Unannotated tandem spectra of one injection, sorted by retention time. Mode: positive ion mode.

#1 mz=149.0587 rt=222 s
77.0359/5.2, 95.0475/14.2, 105.0324/100.0, 106.0356/7.3, 149.0577/18.7

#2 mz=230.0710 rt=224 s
95.0463/6.9, 105.0314/100.0, 106.0363/7.8, 149.0585/85.6, 150.0614/9.5
160.9855/5.2, 179.0025/7.6, 197.0142/8.9, 215.0216/18.8

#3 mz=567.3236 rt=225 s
87.0435/12.5, 89.0576/50.3, 133.0839/100.0, 134.0900/13.8, 137.0577/16.9
155.0696/18.6, 177.1138/22.1, 195.1209/11.4, 199.0994/12.1, 217.1072/17.4
287.1535/16.9, 349.1858/11.5, 393.2113/25.7, 437.2431/19.3, 564.2876/70.5
564.7951/56.9, 565.2988/32.9, 565.7954/11.7

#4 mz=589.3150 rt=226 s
89.0558/4.0, 133.0832/8.7, 217.1056/3.2, 261.1305/3.9, 277.0985/2.3
305.1566/3.0, 349.1841/4.4, 393.2093/3.1, 437.2354/4.6, 481.2569/3.2
521.2639/2.0, 547.2680/1.9, 565.2906/2.3, 586.3038/41.3, 586.8042/24.4
587.3079/13.9, 587.7994/2.6, 589.3113/100.0

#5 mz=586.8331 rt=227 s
87.0441/26.0, 89.0571/38.0, 133.0848/100.0, 177.1104/41.6, 195.1281/14.2
199.0902/13.4, 217.1060/20.8, 243.1252/18.7, 261.1324/42.4, 265.1371/23.7
287.1502/18.3, 305.1594/33.1, 349.1832/43.2, 393.2140/29.8, 437.2411/31.8
481.2631/15.9, 482.2654/22.1, 558.0092/26.0

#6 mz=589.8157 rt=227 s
87.0420/6.6, 89.0580/28.6, 95.0460/5.4, 133.0851/27.6, 137.0600/5.5
155.0698/5.8, 177.1139/9.1, 261.1318/11.4, 287.1490/9.7, 305.1545/7.0
349.1832/8.9, 393.2135/12.1, 437.2435/6.2, 586.3038/20.8, 586.8026/34.2
587.3112/13.6, 587.8099/6.9, 589.8151/100.0

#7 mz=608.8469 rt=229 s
89.0567/36.5, 133.0843/100.0, 173.0777/18.0, 177.1129/21.6, 195.1228/13.1
217.1082/17.3, 239.1483/18.6, 243.1250/17.5, 261.1326/24.7, 305.1580/34.1
331.1757/15.3, 349.1803/28.2, 393.0992/24.6, 393.2099/39.1, 436.1422/17.0
437.2379/60.5, 481.2618/18.9, 525.2933/18.6

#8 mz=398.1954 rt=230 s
81.0667/4.2, 95.0838/14.1, 98.9824/5.3, 137.1306/8.4, 147.1141/8.3
155.0084/7.9, 165.1254/12.1, 173.0158/3.7, 183.1379/10.7, 201.1457/6.3
208.1713/12.1, 226.1805/19.4, 257.1749/100.0, 258.1792/18.6, 306.1478/3.4
337.1432/5.2, 362.1738/3.8, 380.1862/4.8

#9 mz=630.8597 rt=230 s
89.0573/59.6, 111.0429/14.2, 133.0845/100.0, 155.0675/17.9, 175.0972/11.0
177.1114/15.3, 199.0992/10.2, 217.1022/13.5, 243.1208/10.0, 261.1356/25.4
287.1508/12.2, 305.1575/15.3, 349.1835/33.0, 375.1989/21.7, 393.2115/33.7
437.2358/43.0, 463.2470/10.7, 481.2589/34.3

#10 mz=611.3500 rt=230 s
89.0573/35.6, 95.0477/9.7, 99.0419/10.8, 111.0416/10.8, 131.0679/9.8
133.0851/100.0, 155.0685/14.4, 177.1114/29.4, 199.0941/10.7, 239.1523/15.1
331.1766/10.8, 393.2083/11.7, 437.2396/9.9, 481.2642/9.2, 525.2878/10.1
608.3160/40.0, 608.8184/31.1, 609.3369/10.6

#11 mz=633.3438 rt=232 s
87.0427/4.6, 89.0561/15.8, 111.0424/5.3, 131.0691/4.4, 133.0849/30.2
134.0908/4.2, 155.0690/10.7, 177.1123/6.5, 217.1059/4.4, 239.1508/4.4
243.1219/4.7, 393.2108/4.1, 437.2384/8.3, 481.2654/5.1, 630.3273/28.3
630.8316/17.6, 631.3293/7.3, 633.3364/100.0

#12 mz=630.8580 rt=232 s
89.0564/59.8, 111.0423/12.2, 133.0851/100.0, 137.0571/14.6, 155.0725/11.7
177.1095/25.2, 261.1291/11.2, 283.1728/8.8, 287.1511/8.5, 305.1605/7.6
333.0692/10.8, 349.1877/14.9, 393.2188/7.7, 437.2323/9.3, 481.2652/15.2

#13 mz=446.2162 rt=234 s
129.0531/3.9, 208.1696/100.0, 209.1728/20.8, 226.1812/17.2, 239.1574/4.2
271.1920/10.2, 282.2104/17.9, 300.2205/6.2, 306.1436/13.1, 324.1595/11.3
325.1564/4.5, 362.1752/40.6, 363.1801/5.5, 367.0430/4.6, 380.1835/82.5
381.1858/16.5, 385.0546/8.5

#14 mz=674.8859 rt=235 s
87.0386/10.4, 89.0571/32.1, 95.0450/11.1, 131.0667/9.6, 133.0835/100.0
177.1132/18.0, 243.1236/12.5, 261.1320/26.1, 287.1444/9.4, 305.1565/22.1
349.1824/25.2, 371.2301/9.4, 393.2138/28.2, 394.2194/9.7, 437.2379/39.3
481.2606/32.4, 525.2887/23.3, 569.3140/11.0

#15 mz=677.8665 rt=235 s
89.0573/14.2, 133.0858/21.8, 177.1098/6.0, 217.1043/5.0, 261.1340/3.4
305.1591/4.7, 349.1821/5.2, 393.2152/7.4, 437.2365/7.7, 481.2642/10.8
525.2875/7.8, 569.3174/3.4, 653.3383/3.8, 674.3561/26.4, 674.8608/22.0
675.3607/9.9, 675.8616/4.9, 677.8660/100.0

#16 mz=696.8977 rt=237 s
89.0572/56.9, 95.0463/15.4, 133.0851/100.0, 155.0699/13.7, 175.0972/14.0
177.1139/36.7, 217.1047/20.1, 243.1225/14.0, 261.1315/14.8, 305.1613/26.4
331.1784/16.9, 349.1822/16.2, 393.2109/24.5, 437.2365/35.2, 463.2640/15.8
481.2658/46.7, 482.2622/15.5, 525.2844/19.9

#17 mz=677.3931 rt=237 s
89.0574/48.4, 113.0585/15.0, 133.0860/100.0, 155.0701/12.5, 177.1155/18.0
199.0996/10.3, 239.1485/12.6, 283.1762/19.7, 287.1483/13.3, 375.2001/9.5
437.2386/14.9, 674.3622/58.5, 674.8563/24.6, 675.3659/20.7

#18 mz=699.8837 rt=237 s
89.0573/13.3, 111.0436/4.0, 133.0860/20.7, 177.1122/11.7, 261.1323/4.2
305.1595/9.5, 349.1814/5.8, 393.2101/8.9, 437.2400/8.5, 481.2612/11.6
482.2677/4.3, 525.2871/6.0, 569.3128/5.2, 696.3669/35.8, 696.8701/27.1
697.3727/16.0, 698.3623/4.1, 699.8774/100.0

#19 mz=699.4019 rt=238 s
87.0414/40.4, 89.0570/38.0, 131.0670/12.5, 133.0847/100.0, 151.0967/12.3
155.0688/24.9, 177.1112/16.2, 243.1222/24.4, 305.1545/24.9, 349.1824/16.3
437.2393/22.4, 481.2705/29.7, 525.2870/26.8, 696.3685/65.7, 696.8721/42.8
697.3737/17.7, 697.8702/13.6

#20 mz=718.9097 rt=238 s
89.0566/33.8, 113.0581/10.5, 133.0853/100.0, 155.0722/14.4, 175.0987/12.8
177.1113/24.8, 195.1231/11.5, 243.1211/10.5, 261.1338/16.4, 287.1539/13.8
305.1622/11.6, 306.1625/10.6, 331.1770/12.3, 349.1866/14.3, 393.2106/18.9
437.2386/29.7, 481.2653/23.4, 525.2980/17.7

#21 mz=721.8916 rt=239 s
89.0569/10.0, 133.0840/28.4, 155.0716/3.8, 177.1136/4.9, 261.1304/8.5
305.1564/5.5, 393.2098/8.3, 437.2419/7.9, 481.2603/11.2, 525.2959/7.6
526.2919/4.3, 569.3193/4.0, 622.0314/5.0, 718.3845/18.6, 718.8798/22.9
719.3879/19.4, 719.8865/4.9, 721.8893/100.0

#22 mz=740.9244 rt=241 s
87.0396/26.5, 89.0573/56.5, 111.0404/15.4, 133.0836/100.0, 155.0698/15.1
177.1115/61.6, 199.0988/16.0, 261.1293/18.7, 305.1602/25.7, 327.2047/16.4
349.1840/24.3, 437.2358/30.5, 481.2618/35.7, 525.2892/26.1, 526.2950/15.8

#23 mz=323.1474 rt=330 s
98.9819/15.3, 135.0783/5.1, 149.0938/10.4, 153.1243/4.8, 163.1110/5.2
165.0903/14.8, 251.1267/9.6, 291.1975/5.6, 323.1476/100.0

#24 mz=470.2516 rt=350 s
98.9815/17.3, 155.0090/17.9, 173.0197/11.3, 211.2030/11.8, 285.2428/100.0
286.2466/14.5, 298.2368/19.6, 299.2446/5.0, 365.2122/5.9

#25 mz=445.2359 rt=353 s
120.9642/7.1, 154.9418/6.8, 172.9516/6.5, 190.9648/5.2, 195.0039/7.1
210.9686/5.6, 228.9735/4.9, 246.9877/6.2, 285.2423/49.0, 286.2477/9.1
308.9442/12.5, 364.9696/5.6, 387.1872/8.0, 405.2029/100.0, 406.2045/7.3
421.1693/16.0, 422.1715/4.1, 439.1796/17.3

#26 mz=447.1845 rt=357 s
81.0667/5.7, 83.0823/6.4, 95.0820/15.5, 107.0840/9.5, 121.0997/6.9
135.1144/10.8, 136.9299/9.4, 149.1314/9.4, 154.9417/17.9, 172.9516/13.8
228.9780/11.4, 246.9902/10.6, 280.2639/16.6, 311.1940/6.2, 311.2599/100.0
330.2015/6.8, 405.2047/9.5, 447.1826/46.7

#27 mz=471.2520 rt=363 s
120.9642/5.5, 154.9411/4.9, 172.9520/5.6, 195.0031/6.1, 228.9790/9.4
246.9887/4.8, 308.9463/12.7, 311.2592/43.2, 312.2632/6.8, 329.2002/5.6
391.1568/5.1, 413.2065/9.2, 429.1741/8.3, 431.2184/68.1, 432.2228/10.2
447.1835/100.0, 448.1859/23.1, 465.1927/11.9

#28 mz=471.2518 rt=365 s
120.9657/7.3, 195.0026/9.7, 210.9687/6.7, 228.9804/12.7, 308.9451/8.3
311.1927/5.5, 311.2586/46.2, 312.2650/7.7, 351.2508/4.7, 391.1541/8.6
413.2072/12.1, 429.1720/7.2, 431.2183/84.9, 432.2231/8.2, 447.1836/100.0
448.1861/25.3, 449.1877/4.2, 465.1960/9.9

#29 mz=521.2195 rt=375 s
136.9297/7.7, 154.9442/5.9, 172.9491/7.1, 190.9635/7.2, 210.9682/6.9
228.9784/25.5, 246.9859/11.6, 311.2597/8.8, 320.0698/5.9, 329.0694/8.7
329.2055/8.9, 429.1711/17.7, 430.1728/5.5, 447.1839/100.0, 448.1889/22.5
465.1956/8.3, 466.1992/6.9, 521.2209/9.7

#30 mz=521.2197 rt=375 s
136.9327/4.1, 154.9426/6.1, 172.9505/9.0, 192.9580/9.5, 207.9988/4.4
210.9692/6.7, 228.9777/21.3, 246.9881/5.1, 311.1972/4.4, 313.2717/4.2
329.0764/11.1, 329.2035/3.8, 429.1715/17.3, 429.6742/7.4, 447.1821/100.0
448.1891/21.2, 465.1942/11.4, 521.2245/9.4

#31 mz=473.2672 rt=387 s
172.9513/6.8, 190.9618/7.2, 195.0020/10.7, 210.9690/6.2, 228.9785/12.4
246.9903/6.3, 308.9447/25.7, 313.2747/57.2, 314.2802/10.6, 326.9546/7.7
364.9707/10.5, 415.2235/10.3, 433.2352/100.0, 434.2374/13.2, 449.1988/35.7
450.2029/8.4, 467.2079/28.1, 468.2104/7.9

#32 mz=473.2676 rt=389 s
120.9640/7.5, 172.9513/6.4, 195.0025/12.1, 210.9664/6.2, 228.9810/12.4
246.9895/6.0, 308.9464/28.9, 313.2751/58.6, 314.2775/10.3, 326.9576/7.8
364.9735/10.6, 415.2242/14.2, 433.2327/100.0, 434.2396/15.4, 449.2000/34.3
450.2030/10.6, 467.2081/33.3, 468.2130/7.0

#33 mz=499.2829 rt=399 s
120.9650/10.8, 145.9987/4.0, 195.0043/8.9, 228.9813/4.1, 313.2741/28.0
314.2840/8.0, 325.2786/12.6, 326.2747/6.1, 339.2238/3.9, 339.2895/29.1
379.2805/5.4, 419.1937/6.8, 441.2413/12.8, 457.2076/5.1, 459.2488/100.0
460.2479/9.6, 475.2147/30.4, 476.2156/9.1

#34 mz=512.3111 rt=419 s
95.0815/4.7, 98.9804/4.0, 121.0987/3.2, 135.1161/3.2, 155.0081/15.1
173.0193/6.2, 239.2359/10.8, 247.0602/3.5, 265.2519/3.4, 313.2775/16.4
339.2903/100.0, 340.2933/24.6, 341.3010/4.1, 350.2592/3.7, 353.2738/3.6
431.2823/5.4, 431.7928/3.4

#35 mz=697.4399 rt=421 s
96.0405/10.2, 126.0532/36.6, 144.0637/100.0, 145.0688/6.3, 198.1844/6.9
292.2285/4.6, 304.2268/8.5, 311.2335/5.3, 322.2369/36.9, 323.2415/12.7
334.2399/5.3, 352.2487/24.4, 353.2442/4.4, 370.2631/54.6, 371.2627/15.4
585.4495/37.2, 586.4521/10.9, 694.4104/6.9

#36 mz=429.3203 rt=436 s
285.1810/3.1, 303.1863/10.1, 429.3206/100.0

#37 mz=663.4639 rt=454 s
89.0566/6.5, 133.0832/7.6, 283.2655/22.0, 284.2647/5.1, 339.2907/5.4
622.0250/14.1, 661.3922/10.5, 661.8981/5.4, 663.4677/100.0

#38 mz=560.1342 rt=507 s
224.0648/15.3, 287.0012/11.6, 358.0691/18.7, 560.1335/100.0

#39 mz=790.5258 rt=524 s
311.2594/100.0, 312.2632/23.9, 336.2988/3.9, 364.2875/90.7, 365.2867/26.5
382.2995/11.0, 736.5056/3.9, 754.4990/6.7, 772.5164/17.9, 773.5209/7.0
790.5358/22.9

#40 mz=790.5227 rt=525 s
311.2590/74.3, 312.2641/20.5, 336.2910/3.1, 346.2713/4.2, 364.2866/100.0
365.2910/34.1, 366.2987/3.9, 382.2943/15.5, 464.2807/4.3, 754.5111/6.0
772.5081/11.6, 773.5133/8.4, 774.5082/3.2

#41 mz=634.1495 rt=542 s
167.0529/8.7, 221.1144/9.0, 223.0648/18.7, 226.0632/11.9, 287.0065/8.8
300.0579/11.1, 301.0580/8.6, 302.0588/10.4, 355.0702/11.1, 356.0722/8.0
357.0688/21.6, 358.0702/18.1, 634.1505/100.0

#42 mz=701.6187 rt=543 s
105.0675/4.7, 131.0829/5.9, 355.3012/10.3, 367.3022/3.6, 384.3288/100.0
385.3320/31.3, 386.3354/3.1, 401.3535/49.4, 402.3570/17.2, 665.5986/37.1
666.6010/18.5, 667.6027/4.7, 699.4769/11.2, 699.9758/5.9

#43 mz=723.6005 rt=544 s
579.5375/1.9, 723.6007/100.0

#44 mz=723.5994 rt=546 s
723.6015/100.0

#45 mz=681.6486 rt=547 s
100.1097/9.5, 364.3596/21.4, 365.3620/8.8, 381.3861/100.0, 382.3871/22.0
383.3898/4.6, 645.6329/80.0, 646.6323/43.4, 647.6352/10.1, 663.6388/9.4
664.6429/6.6, 681.6552/4.0

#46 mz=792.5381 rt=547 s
140.0763/3.7, 228.0618/3.8, 239.2359/3.6, 311.2612/100.0, 312.2608/26.4
313.2743/70.5, 314.2780/17.2, 364.2856/20.2, 366.3033/68.0, 367.3048/17.0
368.3093/4.3, 382.2976/3.6, 384.3163/5.3, 446.2744/3.6, 464.2794/5.2
757.5294/4.0, 774.5236/11.6, 775.5403/5.1

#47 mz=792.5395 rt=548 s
311.2591/62.2, 312.2624/11.4, 313.2747/45.2, 314.2764/10.2, 348.2894/4.7
364.2857/40.4, 365.2919/7.5, 366.3026/100.0, 367.3053/26.3, 368.3048/3.1
382.2960/6.2, 384.3142/11.2, 446.2709/3.3, 464.2705/4.8, 756.5184/7.1
757.5244/3.8, 774.5258/12.9, 775.5269/7.1

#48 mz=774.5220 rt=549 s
98.0576/12.3, 306.2813/6.5, 311.2570/47.2, 312.2604/10.1, 334.2750/42.2
366.3009/100.0, 367.3071/28.8, 368.3056/5.2, 384.3151/9.0, 385.3183/5.2
464.2843/7.5, 772.5221/6.4, 774.5270/13.3

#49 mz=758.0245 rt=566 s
117.0880/8.9, 186.1211/8.6, 311.2606/10.0, 452.2860/6.2, 755.4463/7.5
756.4987/9.3, 758.0197/100.0

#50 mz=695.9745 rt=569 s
87.0405/57.1, 311.2982/100.0

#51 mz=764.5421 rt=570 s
98.0565/10.0, 308.2970/3.8, 313.2750/51.5, 314.2766/13.6, 336.2373/5.5
336.2928/46.5, 337.2992/13.9, 354.3016/100.0, 355.3087/33.7, 372.3087/5.6
764.5467/14.3

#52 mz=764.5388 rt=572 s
98.0555/8.3, 308.2957/4.4, 313.2770/48.8, 314.2803/10.4, 336.2408/3.1
336.2921/39.8, 337.2943/7.5, 354.3013/100.0, 355.3055/21.0, 372.3092/5.3
373.3134/3.1, 746.5345/3.5, 764.5475/14.0

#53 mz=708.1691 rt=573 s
223.0662/6.8, 225.0549/8.7, 285.0047/13.4, 286.0088/8.7, 287.0070/7.7
300.0612/10.7, 301.0566/10.3, 302.0602/9.6, 355.0730/6.8, 356.0701/9.7
357.0717/28.8, 358.0677/17.6, 359.0670/7.4, 360.0298/9.9, 361.0336/10.2
372.1006/9.7, 373.1058/12.4, 708.1702/100.0

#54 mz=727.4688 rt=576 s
87.0365/5.9, 203.1302/8.2, 475.2924/5.5, 533.3215/8.8, 649.4133/5.8
704.4651/5.8, 725.4992/5.8, 727.4725/100.0

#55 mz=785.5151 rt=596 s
115.0715/5.3, 258.1645/5.4, 417.2447/4.6, 475.2884/6.5, 591.3716/5.1
707.4575/5.1, 785.5143/100.0

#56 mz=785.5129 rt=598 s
87.0411/5.1, 475.2977/7.6, 533.3277/10.8, 591.3750/5.9, 649.4084/7.4
785.5108/100.0

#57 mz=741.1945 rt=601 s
149.0439/24.0, 167.0548/41.1, 225.0428/24.5, 239.0939/44.3, 281.0514/13.7
285.0099/12.5, 299.0623/100.0, 300.0645/34.4, 301.0624/16.1, 341.0199/16.0
344.9798/20.7, 355.0738/24.2, 356.0717/10.4, 359.0297/63.3, 360.0292/33.3
415.0398/26.5, 416.0392/11.2, 429.0886/19.4

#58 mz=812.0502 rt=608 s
87.0414/100.0, 117.0888/63.2, 157.1196/60.8, 417.2437/85.6, 707.4518/76.8

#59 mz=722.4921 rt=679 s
439.2072/10.1, 495.2669/64.5, 496.2735/22.7, 497.2700/4.3, 551.3299/83.7
552.3334/33.6, 553.3368/6.7, 607.2843/3.6, 607.3918/100.0, 608.3939/41.0
609.3959/7.2, 663.4548/60.5, 664.4567/24.2, 665.4569/4.8, 666.4727/3.5
685.4348/64.5, 686.4376/20.1

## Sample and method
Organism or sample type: Leptospira
Instrument: maXis
This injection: medium: medium with vitamin B12; method: C18 LC-MS/MS positive mode, maXis; strain: V10
Study: Leptospira-media-test
